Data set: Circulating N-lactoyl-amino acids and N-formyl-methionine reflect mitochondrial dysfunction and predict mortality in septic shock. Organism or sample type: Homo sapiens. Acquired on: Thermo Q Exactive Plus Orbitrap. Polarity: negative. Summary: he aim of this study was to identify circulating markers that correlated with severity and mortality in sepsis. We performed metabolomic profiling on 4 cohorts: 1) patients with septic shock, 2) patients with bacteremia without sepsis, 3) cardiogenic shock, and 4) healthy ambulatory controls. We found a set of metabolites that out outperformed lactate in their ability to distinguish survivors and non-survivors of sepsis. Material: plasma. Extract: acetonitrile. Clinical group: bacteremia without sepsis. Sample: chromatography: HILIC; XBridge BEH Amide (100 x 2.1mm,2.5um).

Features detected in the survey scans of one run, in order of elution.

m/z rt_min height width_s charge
263.038 4.06 2.2e5 5 -
116.050 4.06 1.9e5 5 -
140.913 4.06 1.7e5 27 -
303.012 4.06 1.7e5 8 -
371.105 4.06 1.5e5 23 -
376.958 4.06 1.4e5 7 -
320.997 4.06 1.4e5 8 -
100.946 4.06 1.2e5 15 -
378.956 4.06 1.0e5 10 -
307.609 4.06 8.9e4 5 -
505.042 4.06 6.8e4 4 -
131.035 4.08 6.6e5 6 -
87.045 4.08 6.6e5 9 -
273.986 4.08 2.7e5 12 -
319.000 4.08 2.7e5 6 -
370.999 4.08 2.2e5 5 -
269.979 4.08 2.1e5 12 -
148.980 4.08 1.4e5 10 -
192.998 4.08 1.4e5 12 -
235.045 4.08 1.3e5 13 -
142.910 4.08 1.2e5 24 -
246.075 4.08 9.5e4 9 -
373.114 4.10 7.1e5 6 1
217.030 4.10 3.0e5 9 -
274.003 4.10 2.7e5 5 -
115.921 4.10 2.0e5 5 -
277.074 4.10 1.9e5 7 -
335.116 4.10 1.5e5 6 -
283.012 4.10 1.3e5 8 -
289.986 4.10 1.2e5 10 -
224.028 4.10 1.1e5 6 -
238.055 4.10 7.9e4 9 -
277.015 4.12 5.9e5 7 -
93.039 4.12 5.2e5 6 -
196.048 4.12 5.0e5 6 -
227.032 4.12 4.6e5 7 -
263.093 4.12 4.5e5 7 -
74.024 4.12 4.3e5 7 -
207.058 4.12 4.1e5 6 -
425.147 4.12 4.1e5 7 -
146.983 4.12 3.7e5 10 -
185.076 4.12 3.6e5 6 -
147.066 4.12 3.2e5 6 -
343.067 4.12 3.1e5 7 -
279.012 4.12 2.9e5 7 -
328.141 4.12 1.1e5 6 -
84.009 4.12 1.0e5 11 -
148.991 4.12 8.8e4 8 -
259.013 4.12 8.4e4 11 -
442.142 4.12 7.6e4 17 -
360.077 4.14 6.9e5 8 -
207.078 4.14 6.4e5 8 1
256.103 4.14 5.2e5 6 -
296.043 4.14 5.0e5 7 -
206.067 4.14 4.6e5 7 -
118.031 4.14 4.4e5 9 -
356.070 4.14 3.9e5 8 -
428.157 4.14 3.3e5 6 -
293.033 4.14 3.3e5 7 -
114.024 4.14 2.3e5 9 -
339.056 4.14 2.1e5 6 -
359.080 4.14 2.0e5 8 -
298.990 4.14 2.0e5 6 -
222.031 4.14 1.6e5 8 -
144.045 4.14 1.5e5 13 -
220.022 4.14 1.4e5 6 -
302.000 4.14 1.3e5 5 -
217.012 4.14 1.0e5 7 -
146.061 4.14 9.6e4 9 -
195.066 4.14 9.4e4 7 -
378.242 4.14 8.1e4 16 -
160.040 4.14 7.8e4 18 -
206.074 4.16 7.6e5 6 -
89.016 4.16 5.5e5 5 -
270.975 4.16 5.2e5 12 -
89.030 4.16 5.2e5 7 -
291.996 4.16 3.6e5 12 -
389.152 4.16 3.6e5 3 -
106.050 4.16 3.5e5 6 -
174.038 4.16 3.4e5 13 -
202.068 4.16 3.3e5 8 -
262.987 4.16 3.2e5 9 -
215.054 4.16 2.1e5 6 -
205.078 4.16 2.0e5 5 -
125.001 4.16 1.5e5 8 -
149.993 4.16 1.5e5 13 -
167.932 4.16 1.4e5 18 -
627.375 4.16 1.3e5 12 -
291.000 4.16 1.1e5 9 -
203.071 4.18 5.0e5 11 -
287.990 4.18 2.7e5 12 -
185.043 4.18 1.8e5 11 -
235.039 4.18 7.7e4 5 -
190.043 4.20 5.7e5 5 -
331.033 4.20 9.2e4 6 -
157.087 4.20 7.6e4 54 -
132.027 4.20 3.7e4 6 -
336.657 4.22 3.0e5 8 2
280.071 4.22 2.5e5 7 -
312.073 4.22 2.1e5 5 -
244.094 4.22 2.1e5 6 -
225.113 4.22 1.4e5 11 -
674.322 4.22 1.4e5 6 -
154.062 4.22 1.2e5 5 -
278.965 4.22 9.6e4 6 -
282.068 4.22 9.5e4 5 -
383.192 4.22 8.1e4 5 -
122.025 4.22 8.1e4 5 -
177.016 4.22 5.0e4 5 -
287.058 4.24 6.4e5 5 -
98.949 4.24 4.4e5 45 -
99.009 4.24 4.3e5 6 -
133.051 4.24 3.9e5 7 -
221.006 4.24 3.6e5 8 -
290.068 4.24 2.9e5 5 -
174.017 4.24 2.7e5 6 -
100.946 4.24 1.9e5 23 -
173.057 4.24 1.8e5 6 -
215.104 4.24 1.8e5 6 -
190.072 4.24 1.8e5 6 -
286.062 4.24 1.5e5 5 -
293.014 4.24 1.3e5 6 -
88.041 4.24 1.1e5 5 -
326.760 4.24 1.1e5 7 -
154.881 4.24 8.1e4 12 -
281.249 4.24 7.9e4 54 -
246.999 4.24 6.6e4 5 -
314.906 4.24 5.8e4 10 -
84.029 4.24 5.0e4 50 -
151.026 4.24 4.6e4 5 -
275.036 4.24 4.6e4 10 -
208.935 4.26 7.4e5 7 -
215.073 4.26 5.5e5 5 -
119.947 4.26 3.8e5 25 -
212.091 4.26 3.7e5 6 -
158.082 4.26 3.2e5 7 -
131.084 4.26 2.9e5 7 -
210.932 4.26 2.5e5 7 -
116.072 4.26 2.4e5 6 -
339.166 4.26 2.0e5 6 -
146.966 4.26 1.7e5 11 -
235.073 4.26 1.6e5 4 -
330.919 4.26 1.6e5 5 -
214.077 4.26 1.5e5 5 -
121.944 4.26 1.3e5 8 -
229.048 4.26 1.3e5 8 -
284.775 4.26 1.0e5 7 -
223.097 4.26 1.0e5 6 -
272.795 4.26 9.1e4 6 -
186.077 4.26 9.0e4 7 -
328.757 4.26 8.4e4 6 -
354.083 4.26 7.2e4 7 -
286.772 4.26 7.1e4 11 -
171.103 4.26 6.4e4 10 -
452.077 4.26 6.4e4 5 -
102.038 4.26 6.3e4 48 -
209.934 4.26 6.1e4 8 -
145.051 4.26 6.0e4 12 -
259.155 4.26 5.4e4 6 -
130.957 4.26 5.0e4 8 -
284.268 4.26 5.0e4 29 -
384.718 4.26 4.6e4 5 -
118.005 4.26 3.0e4 8 -
194.906 4.28 3.3e5 11 -
233.078 4.28 3.2e5 6 -
185.022 4.28 1.8e5 7 -
296.074 4.28 1.5e5 6 -
182.049 4.28 1.0e5 5 -
280.097 4.28 8.8e4 5 -
188.093 4.28 7.9e4 5 -
317.039 4.28 7.7e4 6 -
127.040 4.28 4.6e4 23 -
187.019 4.28 4.3e4 8 -
125.036 4.28 3.8e4 28 -
169.929 4.28 3.8e4 6 -
220.887 4.28 3.7e4 36 -
290.848 4.28 2.7e4 15 -
91.051 4.30 4.1e5 6 -
306.058 4.30 3.4e5 6 -
541.265 4.30 2.5e5 7 1
143.046 4.30 2.0e5 6 -
279.039 4.30 1.2e5 6 -
103.015 4.30 1.0e5 6 -
188.010 4.30 1.0e5 5 -
231.068 4.30 6.9e4 11 -
201.088 4.30 6.2e4 7 -
279.233 4.30 4.6e4 50 -
122.033 4.30 4.2e4 34 -
153.031 4.32 5.8e5 7 1
301.021 4.32 4.5e5 7 1
116.929 4.32 3.7e5 32 -
294.113 4.32 2.7e5 9 2
327.024 4.32 2.2e5 7 -
144.030 4.32 1.5e5 5 -
487.132 4.32 1.3e5 6 -
358.980 4.32 8.3e4 5 -
589.232 4.32 8.3e4 7 1
329.021 4.32 8.0e4 7 -
379.034 4.32 7.8e4 5 -
183.041 4.32 5.2e4 6 -
360.977 4.32 4.8e4 5 -
117.929 4.32 4.4e4 24 -
394.956 4.32 4.2e4 5 -
418.935 4.32 3.6e4 5 -
254.062 4.32 2.9e4 9 -
124.002 4.34 2.1e5 41 -
427.085 4.34 2.0e5 6 -
265.044 4.34 9.9e4 6 -
356.892 4.34 9.0e4 11 -
200.104 4.34 8.7e4 9 -
244.060 4.34 7.2e4 9 -
449.068 4.34 7.1e4 5 -
325.065 4.34 5.7e4 7 -
414.851 4.34 3.4e4 7 -
360.886 4.34 3.2e4 6 -
141.092 4.34 2.9e4 28 -
383.024 4.34 2.8e4 5 -
140.010 4.36 5.9e5 9 -
240.975 4.36 5.9e5 10 1
131.091 4.36 5.3e5 10 -
389.021 4.36 2.4e5 6 -
96.021 4.36 2.2e5 9 -
298.933 4.36 2.1e5 10 -
184.013 4.36 2.0e5 10 -
97.005 4.36 1.9e5 9 -
300.930 4.36 1.3e5 10 -
227.129 4.36 1.1e5 11 -
437.214 4.36 1.1e5 4 -
358.889 4.36 9.1e4 10 -
527.213 4.36 9.0e4 9 -
384.080 4.36 9.0e4 5 -
367.039 4.36 9.0e4 6 -
302.065 4.36 8.0e4 6 -
244.083 4.36 5.7e4 6 -
321.081 4.36 3.6e4 5 -
139.026 4.38 3.1e5 7 -
281.099 4.38 2.2e5 6 -
276.062 4.38 1.6e5 5 -
322.077 4.38 1.2e5 7 -
216.056 4.38 1.1e5 9 -
118.918 4.38 9.9e4 19 -
446.980 4.38 8.3e4 7 -
318.029 4.38 7.2e4 5 -
267.994 4.38 7.0e4 9 -
219.066 4.38 6.2e4 7 -
309.669 4.38 5.6e4 10 -
123.009 4.38 3.5e4 7 -
265.019 4.38 3.4e4 5 -
613.359 4.40 5.9e5 6 1
146.046 4.40 5.1e5 6 -
217.053 4.40 4.9e5 9 1
244.094 4.40 3.5e5 7 1
220.063 4.40 2.4e5 7 -
247.063 4.40 1.9e5 6 -
154.062 4.40 1.7e5 7 -
280.071 4.40 1.4e5 7 -
183.007 4.40 9.8e4 9 -
376.200 4.40 6.8e4 7 -
207.088 4.40 5.5e4 6 -
300.040 4.40 4.3e4 6 -
504.939 4.40 4.2e4 5 -
325.040 4.40 4.0e4 5 -
183.005 4.40 3.9e4 6 -
207.005 4.40 3.7e4 12 -
282.068 4.40 3.6e4 7 -
231.099 4.40 3.3e4 5 -
322.978 4.40 3.1e4 7 -
216.088 4.42 6.5e5 6 1
97.041 4.42 4.1e5 134 -
176.994 4.42 1.8e5 9 -
261.029 4.42 7.7e4 5 -
252.065 4.42 7.1e4 10 -
178.991 4.42 6.3e4 6 -
223.009 4.42 4.9e4 6 -
316.890 4.42 3.8e4 10 -
208.935 4.44 4.3e5 10 -
116.972 4.44 3.4e5 16 -
212.091 4.44 3.0e5 6 -
233.026 4.44 2.7e5 5 -
210.932 4.44 1.6e5 9 -
74.962 4.44 1.2e5 30 -
219.078 4.44 1.2e5 7 -
195.064 4.44 1.0e5 5 -
235.023 4.44 8.3e4 6 -
170.080 4.44 7.8e4 10 -
250.982 4.44 7.3e4 11 -
158.021 4.44 6.9e4 24 -
174.077 4.44 6.0e4 6 -
156.067 4.44 4.9e4 12 -
267.124 4.44 4.3e4 7 -
169.929 4.44 3.5e4 8 -
235.072 4.44 3.3e4 6 -
123.020 4.44 3.2e4 28 -
234.887 4.44 2.8e4 18 -
146.082 4.46 1.4e5 11 -
146.966 4.46 1.3e5 13 -
172.062 4.46 9.5e4 6 -
309.086 4.46 7.3e4 6 -
212.024 4.46 6.3e4 5 -
157.037 4.46 6.1e4 13 -
272.883 4.46 4.2e4 19 -
220.029 4.46 3.7e4 7 -
181.037 4.48 7.8e4 7 -
156.965 4.48 6.1e4 16 -
222.937 4.48 5.2e4 17 -
76.959 4.48 5.0e4 30 -
234.019 4.48 3.6e4 5 -
296.927 4.48 2.8e4 7 -
300.084 4.48 2.8e4 5 -
274.879 4.48 2.7e4 6 -
218.020 4.50 2.1e5 5 -
152.996 4.50 8.8e4 5 -
220.017 4.50 7.4e4 5 -
336.061 4.50 3.8e4 5 -
161.046 4.52 5.5e5 7 1
116.973 4.52 4.5e5 10 -
260.024 4.52 3.6e5 8 -
197.808 4.52 2.0e5 10 -
137.036 4.52 1.9e5 7 -
249.079 4.52 1.6e5 7 -
133.051 4.52 1.6e5 8 -
282.006 4.52 1.6e5 8 -
118.970 4.52 1.5e5 17 -
381.152 4.52 1.4e5 5 -
304.044 4.52 1.3e5 8 -
199.805 4.52 1.0e5 10 -
220.083 4.52 8.5e4 15 -
211.083 4.52 7.6e4 8 -
252.089 4.52 6.8e4 6 -
160.842 4.52 6.3e4 10 -
255.035 4.52 5.8e4 7 -
309.100 4.52 5.4e4 8 -
93.046 4.52 5.3e4 6 -
264.086 4.52 5.1e4 6 -
126.056 4.52 5.0e4 13 -
306.041 4.52 4.9e4 7 -
245.039 4.52 4.7e4 6 -
248.083 4.52 4.0e4 7 -
141.011 4.52 3.3e4 17 -
280.104 4.52 2.9e4 8 -
269.103 4.52 2.9e4 14 -
74.025 4.54 5.9e5 10 -
283.079 4.54 5.0e5 7 1
173.994 4.54 1.8e5 5 -
300.112 4.54 1.2e5 7 -
199.059 4.54 1.2e5 13 -
311.116 4.54 9.6e4 5 -
233.057 4.54 8.2e4 10 -
406.210 4.54 7.6e4 7 -
138.019 4.54 6.8e4 23 -
370.137 4.54 6.7e4 10 -
100.077 4.54 5.9e4 5 -
239.093 4.54 3.6e4 6 -
256.934 4.54 3.4e4 16 -
215.129 4.54 3.4e4 6 -
77.021 4.56 7.2e5 6 -
142.051 4.56 6.0e5 8 1
206.002 4.56 4.0e5 6 -
279.089 4.56 4.0e5 5 -
230.047 4.56 2.0e5 6 -
208.000 4.56 1.3e5 6 -
203.037 4.56 1.1e5 6 -
233.021 4.56 1.1e5 6 -
278.093 4.56 1.0e5 6 -
213.113 4.56 1.0e5 13 -
173.026 4.56 1.0e5 7 -
319.077 4.56 9.5e4 7 -
198.090 4.56 7.9e4 6 -
120.997 4.56 6.6e4 7 -
134.047 4.56 5.7e4 48 -
304.085 4.56 5.0e4 5 -
337.126 4.56 4.4e4 6 -
174.046 4.56 4.3e4 6 -
215.104 4.56 3.9e4 12 -
305.024 4.56 3.8e4 11 -
280.979 4.56 3.7e4 12 -
371.105 4.56 3.6e4 10 -
149.041 4.56 3.3e4 8 -
258.075 4.58 5.5e5 5 -
150.040 4.58 4.1e5 10 -
365.120 4.58 2.5e5 5 -
340.125 4.58 2.0e5 6 -
260.072 4.58 2.0e5 5 -
145.014 4.58 1.9e5 16 -
201.989 4.58 1.4e5 5 -
188.036 4.58 1.4e5 7 -
247.063 4.58 7.6e4 7 -
119.039 4.58 6.4e4 6 -
194.046 4.58 6.1e4 10 -
223.009 4.58 5.9e4 6 -
119.031 4.58 5.2e4 7 -
175.039 4.58 5.0e4 6 -
363.124 4.58 3.9e4 5 -
198.976 4.58 3.9e4 18 -
191.108 4.60 3.8e5 6 1
319.143 4.60 3.3e5 6 1
181.010 4.60 1.5e5 22 -
222.098 4.60 1.1e5 8 -
235.098 4.60 8.0e4 5 -
299.099 4.60 6.1e4 7 -
